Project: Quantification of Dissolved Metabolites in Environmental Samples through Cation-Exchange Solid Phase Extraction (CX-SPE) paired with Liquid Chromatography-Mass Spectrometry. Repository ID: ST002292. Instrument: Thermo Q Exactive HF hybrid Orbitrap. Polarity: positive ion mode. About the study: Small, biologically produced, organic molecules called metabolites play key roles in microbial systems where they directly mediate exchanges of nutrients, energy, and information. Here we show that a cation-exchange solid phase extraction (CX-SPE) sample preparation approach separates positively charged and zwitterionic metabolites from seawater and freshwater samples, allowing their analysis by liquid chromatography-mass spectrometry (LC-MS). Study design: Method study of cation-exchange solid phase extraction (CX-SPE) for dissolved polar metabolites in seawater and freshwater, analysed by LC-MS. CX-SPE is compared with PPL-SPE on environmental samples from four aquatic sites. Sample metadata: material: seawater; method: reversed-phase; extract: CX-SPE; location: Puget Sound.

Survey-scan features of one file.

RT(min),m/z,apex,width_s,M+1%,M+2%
0.78,156.066,1.1e5,4,-,-
0.78,104.031,1.0e5,6,-,-
0.78,148.019,3.1e5,10,-,-
0.78,185.024,2.8e5,6,-,-
0.78,147.031,2.1e5,9,-,-
0.78,244.093,1.9e5,6,-,-
0.78,192.976,1.5e5,5,-,-
0.78,110.522,1.5e5,4,-,-
0.78,152.995,1.3e5,8,-,-
0.79,102.055,3.8e5,6,-,-
0.79,144.084,2.0e5,5,-,-
0.79,196.048,1.6e5,9,-,-
0.79,161.012,1.6e5,3,-,-
0.79,172.977,1.4e5,9,-,-
0.79,194.975,1.0e5,6,-,-
0.79,277.061,9.8e4,3,-,-
0.79,174.008,9.5e4,3,-,-
0.79,112.062,4.4e5,2,-,-
0.79,336.033,2.6e5,7,-,-
0.79,104.035,1.9e5,4,-,-
0.79,129.041,9.7e4,5,-,-
0.79,210.076,8.1e4,5,-,-
0.79,101.080,7.0e4,6,-,-
0.79,195.027,6.9e4,2,-,-
0.80,152.071,4.1e5,6,-,-
0.80,140.071,1.3e5,6,-,-
0.80,100.510,1.1e5,5,-,-
0.80,99.014,9.9e4,4,-,-
0.80,114.039,8.6e4,6,-,-
0.80,102.532,7.6e4,6,-,-
0.81,171.993,3.5e5,11,-,-
0.81,224.504,2.7e5,3,-,-
0.81,103.087,2.6e5,5,-,-
0.81,128.107,1.7e5,18,-,-
0.81,549.037,1.6e5,2,-,-
0.81,391.003,9.1e4,3,-,-
0.81,565.001,9.1e4,3,-,-
0.81,117.960,9.1e4,8,-,-
0.81,140.082,8.0e4,3,-,-
0.81,397.020,7.5e4,3,-,-
0.81,236.533,6.7e4,3,-,-
0.81,97.969,6.7e4,6,-,-
0.81,176.001,4.2e5,2,-,-
0.81,100.040,2.5e5,8,-,-
0.81,372.029,1.7e5,3,-,-
0.81,166.086,1.6e5,3,-,-
0.81,137.988,1.6e5,10,-,-
0.81,153.074,1.5e5,3,-,-
0.81,409.013,1.3e5,3,-,-
0.81,493.123,1.3e5,2,-,-
0.81,257.545,1.2e5,3,-,-
0.81,529.997,1.1e5,4,-,-
0.81,121.966,1.0e5,7,-,-
0.81,143.107,9.8e4,5,-,-
0.81,273.127,7.9e4,6,-,-
0.81,273.979,7.9e4,2,-,-
0.81,227.103,7.6e4,2,-,-
0.82,130.967,2.2e5,9,-,-
0.82,437.008,1.5e5,3,-,-
0.82,160.006,1.2e5,2,-,-
0.82,245.018,1.1e5,3,-,-
0.82,743.051,9.0e4,2,-,-
0.82,118.050,8.4e4,5,-,-
0.82,218.984,7.5e4,5,-,-
0.82,190.144,3.4e5,4,-,-
0.82,473.005,1.7e5,4,-,-
0.82,184.986,1.2e5,9,-,-
0.82,276.971,1.2e5,3,-,-
0.82,229.043,1.1e5,4,-,-
0.82,303.518,1.1e5,2,-,-
0.82,290.135,7.5e4,3,-,-
0.82,136.062,6.6e4,3,-,-
0.83,142.071,3.3e5,1,-,-
0.83,122.547,2.4e5,7,-,-
0.83,99.532,2.1e5,8,-,-
0.83,214.016,1.4e5,8,-,-
0.83,139.982,1.2e5,7,-,-
0.83,205.010,8.9e4,6,-,-
0.83,91.028,8.0e4,6,-,-
0.83,195.968,7.3e4,4,-,-
0.83,128.951,3.4e5,7,-,-
0.83,237.533,3.1e5,3,-,-
0.83,162.007,1.8e5,8,-,-
0.83,109.023,1.3e5,7,-,-
0.83,488.970,1.1e5,4,-,-
0.83,156.966,8.7e4,5,-,-
0.83,135.081,7.4e4,2,-,-
0.83,178.991,7.4e4,5,-,-
0.84,177.055,2.1e5,9,-,-
0.84,236.985,2.0e5,9,-,-
0.84,323.060,1.1e5,3,-,-
0.84,302.546,1.0e5,4,-,-
0.84,151.950,7.0e4,5,-,-
0.84,129.052,2.9e5,7,-,-
0.84,125.043,1.4e5,4,-,-
0.84,179.037,1.2e5,6,-,-
0.84,101.035,7.4e4,4,-,-
0.85,142.071,3.9e5,1,-,-
0.85,260.001,2.0e5,10,-,-
0.85,199.169,7.4e4,6,-,-
0.85,180.073,6.9e4,3,-,-
0.85,116.107,4.6e5,7,-,-
0.85,169.977,1.5e5,5,-,-
0.85,234.947,1.3e5,10,-,-
0.85,124.097,1.0e5,5,-,-
0.85,195.000,1.0e5,5,-,-
0.85,213.925,9.0e4,5,-,-
0.85,114.965,8.8e4,7,-,-
0.85,255.944,7.7e4,4,-,-
0.85,183.988,7.0e4,4,-,-
0.85,101.985,7.0e4,7,-,-
0.85,167.107,6.9e4,5,-,-
0.86,148.977,3.0e5,7,-,-
0.86,119.086,9.0e4,5,-,-
0.86,235.169,8.1e4,7,-,-
0.86,125.038,8.0e4,4,-,-
0.86,339.069,2.1e5,8,-,-
0.86,191.023,1.8e5,7,-,-
0.86,169.991,7.3e4,2,-,-
0.87,176.972,3.4e5,6,-,-
0.87,195.959,2.8e5,9,-,-
0.87,114.972,1.8e5,8,-,-
0.87,194.167,1.7e5,2,-,-
0.87,200.973,1.6e5,39,-,-
0.87,292.942,9.4e4,3,-,-
0.87,177.948,8.5e4,6,-,-
0.87,179.064,7.5e4,3,-,-
0.87,237.151,3.8e5,2,27,-
0.87,193.161,3.6e5,1,-,-
0.87,213.970,1.5e5,5,-,-
0.87,304.129,1.4e5,2,-,-
0.87,157.122,8.6e4,6,-,-
0.87,142.520,8.4e4,2,-,-
0.87,200.133,8.0e4,2,-,-
0.88,278.122,4.2e5,2,-,-
0.88,140.640,3.1e5,2,-,-
0.88,141.510,3.0e5,2,-,-
0.88,238.157,2.6e5,1,-,-
0.88,303.123,2.5e5,2,-,-
0.88,222.803,1.9e5,5,-,-
0.88,225.026,1.5e5,2,-,-
0.88,214.906,1.3e5,7,-,-
0.88,107.071,1.1e5,7,-,-
0.88,149.941,1.1e5,8,-,-
0.88,100.025,1.1e5,9,-,-
0.88,248.051,9.4e4,2,-,-
0.88,141.641,8.7e4,2,-,-
0.88,237.075,8.6e4,2,-,-
0.88,168.565,8.5e4,4,-,-
0.88,147.990,7.5e4,3,-,-
0.88,180.984,7.4e4,4,-,-
0.88,189.124,4.4e5,4,-,-
0.88,313.017,3.2e5,2,-,-
0.88,119.066,2.5e5,3,-,-
0.88,120.981,2.4e5,4,-,-
0.88,199.127,2.2e5,3,-,-
0.88,368.974,1.7e5,2,-,-
0.88,213.278,1.5e5,6,-,-
0.88,341.012,1.4e5,2,-,-
0.88,218.970,1.3e5,2,-,-
0.88,172.943,9.0e4,3,-,-
0.88,96.077,8.9e4,2,-,-
0.88,179.030,8.7e4,2,-,-
0.88,316.053,8.6e4,4,-,-
0.88,314.950,8.1e4,1,-,-
0.88,114.967,8.0e4,6,-,-
0.88,306.983,7.4e4,1,-,-
0.89,219.048,4.7e5,134,-,-
0.89,286.159,4.7e5,2,-,-
0.89,310.979,3.5e5,2,-,-
0.89,290.001,2.9e5,2,-,-
0.89,255.044,2.3e5,2,-,-
0.89,299.985,2.0e5,2,-,-
0.89,180.087,1.5e5,2,-,-
0.89,223.097,1.4e5,54,-,-
0.89,317.996,9.9e4,1,-,-
0.89,167.964,9.2e4,5,-,-
0.89,175.119,7.9e4,2,-,-
0.89,256.137,3.5e5,1,-,-
0.89,126.092,2.3e5,3,-,-
0.89,246.145,2.2e5,3,-,-
0.89,165.046,1.9e5,3,-,-
0.89,90.948,1.9e5,130,-,-
0.89,169.122,1.3e5,14,-,-
0.89,231.995,1.1e5,2,-,-
0.90,143.118,4.3e5,2,-,-
0.90,274.038,4.2e5,2,-,-
0.90,125.079,4.0e5,2,-,-
0.90,112.051,3.2e5,2,-,-
0.90,104.107,2.7e5,1,-,-
0.90,156.052,2.6e5,3,-,-
0.90,219.006,1.2e5,2,-,-
0.90,176.128,1.1e5,2,-,-
0.90,128.046,1.1e5,2,-,-
0.90,256.028,1.1e5,1,-,-
0.90,159.011,1.0e5,51,-,-
0.90,145.097,9.5e4,7,-,-
0.90,144.102,4.6e5,2,-,-
0.90,170.081,3.6e5,2,-,-
0.90,102.128,3.5e5,2,-,-
0.90,154.050,3.2e5,2,-,-
0.90,146.081,3.1e5,5,-,-
0.90,272.023,3.1e5,2,-,-
0.90,231.134,2.7e5,2,-,-
0.90,127.050,2.7e5,2,-,-
0.90,367.072,2.6e5,1,-,-
0.90,232.093,2.1e5,2,-,-
0.90,209.016,2.1e5,2,-,-
0.90,204.123,2.0e5,3,-,-
0.90,143.045,2.0e5,1,-,-
0.90,243.098,1.9e5,2,-,-
0.90,201.124,1.9e5,4,-,-
0.90,180.066,1.8e5,2,-,-
0.90,104.071,1.6e5,3,-,-
0.90,164.071,1.6e5,1,-,-
0.90,245.114,1.6e5,3,-,-
0.90,286.140,1.6e5,2,-,-
0.90,109.076,1.5e5,2,-,-
0.90,109.065,1.4e5,2,-,-
0.90,151.087,1.4e5,2,-,-
0.90,288.156,1.3e5,3,-,-
0.90,226.119,1.3e5,3,-,-
0.90,126.066,1.3e5,2,-,-
0.90,212.092,1.2e5,3,-,-
0.90,273.108,1.1e5,2,-,-
0.90,155.090,1.0e5,2,-,-
0.90,304.150,7.4e4,3,-,-
0.91,126.055,4.1e5,2,-,-
0.91,208.097,3.7e5,2,-,-
0.91,122.060,3.6e5,36,-,-
0.91,185.092,3.5e5,2,-,-
0.91,225.087,3.1e5,2,-,-
0.91,173.100,2.7e5,2,-,-
0.91,211.108,2.4e5,2,-,-
0.91,215.103,2.3e5,2,-,-
0.91,223.108,2.3e5,2,-,-
0.91,210.076,2.3e5,3,-,-
0.91,97.042,2.2e5,1,-,-
0.91,259.129,2.0e5,2,-,-
0.91,269.114,1.9e5,2,-,-
0.91,183.077,1.9e5,2,-,-
0.91,246.043,1.9e5,2,-,-
0.91,222.076,1.8e5,2,-,-
0.91,256.155,1.8e5,2,-,-
0.91,144.066,1.8e5,2,-,-
0.91,215.139,1.6e5,2,-,-
0.91,158.093,1.5e5,2,-,-
0.91,228.098,1.5e5,2,-,-
0.91,258.109,1.5e5,2,-,-
0.91,232.028,1.4e5,1,-,-
0.91,287.124,1.4e5,2,-,-
0.91,299.124,1.4e5,3,-,-
0.91,125.082,1.3e5,4,-,-
0.91,258.145,1.3e5,2,-,-
0.91,218.139,1.3e5,2,-,-
0.91,272.124,1.2e5,3,-,-
0.91,267.098,1.2e5,2,-,-
0.91,283.129,1.2e5,4,-,-
0.91,253.082,1.1e5,1,-,-
0.91,256.129,1.1e5,2,-,-
0.91,261.145,1.0e5,2,-,-
0.91,214.118,9.2e4,2,-,-
0.91,141.103,8.5e4,3,-,-
0.91,314.135,7.8e4,2,-,-
0.91,157.061,7.5e4,2,-,-
0.91,229.119,4.3e5,2,-,-
0.91,403.027,4.2e5,1,-,-
0.91,397.025,3.6e5,1,-,-
0.91,219.044,3.6e5,2,-,-
0.91,186.113,3.4e5,4,-,-
0.91,140.071,3.4e5,2,-,-
0.91,165.066,3.3e5,2,-,-
0.91,103.036,3.3e5,2,-,-
0.91,380.026,3.2e5,2,-,-
0.91,184.990,3.1e5,2,-,-
0.91,199.108,2.9e5,3,-,-
0.91,458.985,2.9e5,2,-,-
0.91,170.118,2.8e5,7,-,-
0.91,224.092,2.7e5,2,-,-
0.91,112.076,2.7e5,4,-,-
0.91,211.072,2.4e5,2,-,-
0.91,227.103,2.4e5,3,-,-
0.91,271.129,2.3e5,3,-,-
0.91,425.009,2.2e5,1,-,-
0.91,213.124,2.2e5,3,-,-
0.91,420.053,2.2e5,1,-,-
0.91,137.071,2.2e5,2,-,-
0.91,200.128,2.1e5,5,-,-
0.91,257.150,2.1e5,3,-,-
0.91,190.108,2.1e5,3,-,-
0.91,326.996,2.0e5,2,-,-
0.91,241.119,2.0e5,3,-,-
0.91,236.092,2.0e5,2,-,-
0.91,212.128,1.9e5,4,-,-
0.91,258.043,1.8e5,3,-,-
0.91,188.128,1.8e5,6,-,-
0.91,115.038,1.8e5,1,-,-
0.91,188.092,1.8e5,3,-,-
0.91,276.156,1.7e5,2,-,-
0.91,197.092,1.7e5,3,-,-
0.91,195.077,1.7e5,4,-,-
0.91,115.048,1.6e5,1,-,-
0.91,184.097,1.6e5,5,-,-
0.91,162.076,1.6e5,3,-,-
0.91,253.118,1.6e5,3,-,-
0.91,198.113,1.6e5,5,-,-
0.91,213.087,1.6e5,2,-,-
0.91,266.103,1.6e5,2,-,-
0.91,165.102,1.6e5,2,-,-
0.91,244.118,1.5e5,3,-,-
0.91,254.103,1.5e5,2,-,-
0.91,281.113,1.5e5,3,-,-
0.91,199.072,1.5e5,2,-,-
0.91,242.114,1.5e5,2,-,-
0.91,209.092,1.4e5,5,-,-
0.91,246.134,1.3e5,2,-,-
0.91,159.113,1.3e5,2,-,-
0.91,178.086,1.2e5,9,-,-
0.91,298.140,1.2e5,2,-,-
0.91,168.077,1.2e5,3,-,-
0.91,113.071,1.2e5,5,-,-
0.91,285.108,1.2e5,3,-,-
0.91,240.087,1.2e5,1,-,-
0.91,169.061,1.1e5,3,-,-
0.91,176.092,1.1e5,3,-,-
0.91,297.108,1.1e5,2,-,-
0.91,184.061,1.1e5,4,-,-
0.91,284.124,1.1e5,2,-,-
0.91,242.139,1.0e5,14,-,-
0.91,240.134,1.0e5,2,-,-
0.91,300.119,9.6e4,2,-,-
0.91,296.124,9.3e4,3,-,-
0.91,285.145,9.2e4,3,-,-
0.91,184.072,8.8e4,2,-,-
0.92,340.028,4.5e5,2,-,-
0.92,239.139,4.3e5,1,-,-
0.92,478.050,4.0e5,1,-,-
0.92,247.129,3.9e5,2,-,-
0.92,97.077,3.7e5,2,-,-
0.92,99.018,3.6e5,1,-,-
0.92,139.538,3.6e5,2,-,-
0.92,216.123,3.3e5,2,-,-
0.92,127.527,3.2e5,2,-,-
0.92,214.026,2.7e5,2,-,-
0.92,98.012,2.7e5,1,-,-
0.92,200.103,2.6e5,3,-,-
0.92,362.016,2.6e5,2,-,-
0.92,168.066,2.5e5,5,-,-
0.92,238.108,2.5e5,4,-,-
0.92,257.113,2.3e5,2,-,-
0.92,210.113,2.2e5,4,-,-
0.92,157.134,2.1e5,2,-,-
0.92,396.019,2.0e5,1,-,-
0.92,208.061,2.0e5,2,-,-
0.92,239.103,1.9e5,3,-,-
0.92,226.107,1.9e5,3,-,-
0.92,280.991,1.8e5,2,-,-
0.92,140.107,1.8e5,3,-,-
0.92,116.522,1.8e5,2,-,-
0.92,243.134,1.6e5,4,-,-
0.92,368.023,1.5e5,2,-,-
0.92,162.546,1.5e5,1,-,-
0.92,213.019,1.5e5,1,-,-
0.92,277.040,1.5e5,1,-,-
0.92,268.118,1.5e5,4,-,-
0.92,252.123,1.4e5,12,-,-
0.92,255.098,1.4e5,2,-,-
0.92,245.981,1.4e5,3,-,-
0.92,258.134,1.3e5,4,-,-
0.92,276.144,1.3e5,2,-,-
0.92,191.010,1.3e5,3,-,-
0.92,218.102,1.3e5,4,-,-
0.92,198.076,1.2e5,5,-,-
0.92,244.130,1.2e5,3,-,-
0.92,282.134,1.2e5,3,-,-
0.92,101.108,1.2e5,2,-,-
0.92,272.113,1.1e5,2,-,-
0.92,222.984,1.1e5,2,-,-
0.92,270.109,1.1e5,3,-,-
0.92,306.040,1.1e5,2,-,-
0.92,295.129,1.1e5,5,-,-
0.92,237.087,1.1e5,9,-,-
0.92,201.026,9.7e4,3,-,-
0.92,288.119,9.2e4,3,-,-
0.92,298.129,8.8e4,3,-,-
0.92,297.145,8.7e4,3,-,-
0.92,223.072,8.4e4,2,-,-
0.92,131.039,4.6e5,2,-,-
0.92,110.526,4.3e5,3,-,-
0.92,220.043,3.4e5,3,-,-
0.92,154.086,3.2e5,3,-,-
0.92,243.059,3.2e5,2,-,-
0.92,273.145,2.9e5,2,-,-
0.92,119.531,2.9e5,3,-,-
0.92,112.040,2.6e5,3,-,-
0.92,197.027,2.4e5,3,-,-
0.92,228.123,2.4e5,3,-,-
0.92,218.005,2.3e5,3,-,-
0.92,142.547,2.1e5,2,-,-
0.92,240.123,2.0e5,6,-,-
